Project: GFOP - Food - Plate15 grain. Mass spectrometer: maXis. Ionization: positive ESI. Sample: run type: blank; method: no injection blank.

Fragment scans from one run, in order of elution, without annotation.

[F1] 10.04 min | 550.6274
# Peak m/z	relative abundance %
550.6288	100
296.2572	6
282.2794	5
548.0486	4
472.0779	4
493.9933	4
203.0515	3
295.2722	3

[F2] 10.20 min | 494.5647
# Peak m/z	relative abundance %
494.5652	100
210.1851	5
270.3182	5

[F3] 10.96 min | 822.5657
# Peak m/z	relative abundance %
822.5652	100
496.3284	16
117.0906	15
467.3096	13
525.3496	12
438.2905	11
175.1330	9
409.2677	8
554.8690	8
186.1224	7
525.8553	7
99.0817	7
583.3945	7
233.1780	6

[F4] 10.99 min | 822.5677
# Peak m/z	relative abundance %
822.5650	100
496.3330	11
117.0906	11
583.3976	9
467.3072	9
175.1331	9
438.2860	9
409.2629	8
380.2469	8
186.1274	7
157.1238	7
554.3641	7
795.5415	7
233.1749	7

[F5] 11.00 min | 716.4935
# Peak m/z	relative abundance %
117.0909	100
496.3312	58
157.1207	40
99.0807	38
233.1758	38
525.3481	37
175.1335	35
438.2886	33
467.3123	33
177.1135	31
679.4510	31
409.2604	31
133.0869	30
157.1033	30

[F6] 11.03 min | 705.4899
# Peak m/z	relative abundance %
175.1336	100
117.0919	89
554.3680	82
233.1712	77
447.2945	76
389.2527	74
583.3862	72
380.2436	65
177.1159	64
137.1064	62
519.3339	62
157.1229	59
108.0860	58
467.3114	57

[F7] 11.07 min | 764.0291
# Peak m/z	relative abundance %
117.0903	100
175.1330	72
99.0815	70
233.1752	65
133.0872	50
723.4626	35
496.3325	34
402.2578	33
547.3481	32
115.0770	31
525.3517	30
641.4317	30
621.4164	30
759.4802	29

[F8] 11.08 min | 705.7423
# Peak m/z	relative abundance %
117.0912	100
607.3923	96
551.3381	90
663.4487	89
438.2859	71
467.3069	67
468.3004	62
525.8548	59
99.0813	58
679.4623	56
435.2535	55
175.1297	53
554.8788	51
496.3332	49

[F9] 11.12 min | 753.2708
# Peak m/z	relative abundance %
117.0910	100
115.0734	73
233.1748	69
175.1354	69
186.1264	69
431.2773	64
717.4761	61
137.1064	60
750.7482	53
157.1205	50
525.3539	50
108.0870	49
598.4011	45
468.2968	42

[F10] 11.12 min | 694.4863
# Peak m/z	relative abundance %
166.1277	100
467.3076	91
117.0901	89
186.1243	81
389.2498	74
175.1343	70
555.3603	67
233.1735	55
554.3750	54
670.4597	53
410.2509	46
496.3332	46
157.1231	45
691.4907	45

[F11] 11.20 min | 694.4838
# Peak m/z	relative abundance %
554.3660	100
233.1741	86
117.0907	78
438.2922	63
409.2607	61
467.3098	61
525.8484	57
583.8950	56
186.1257	56
175.1338	53
447.2956	51
410.2522	47
583.3906	44
679.4553	44

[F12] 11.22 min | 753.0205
# Peak m/z	relative abundance %
175.1326	100
117.0922	90
496.3358	51
233.1748	48
115.0769	46
342.2241	45
707.2278	40
563.3793	40
137.1133	38
737.4957	37
371.2343	37
750.0118	37
496.8350	36
554.3695	33
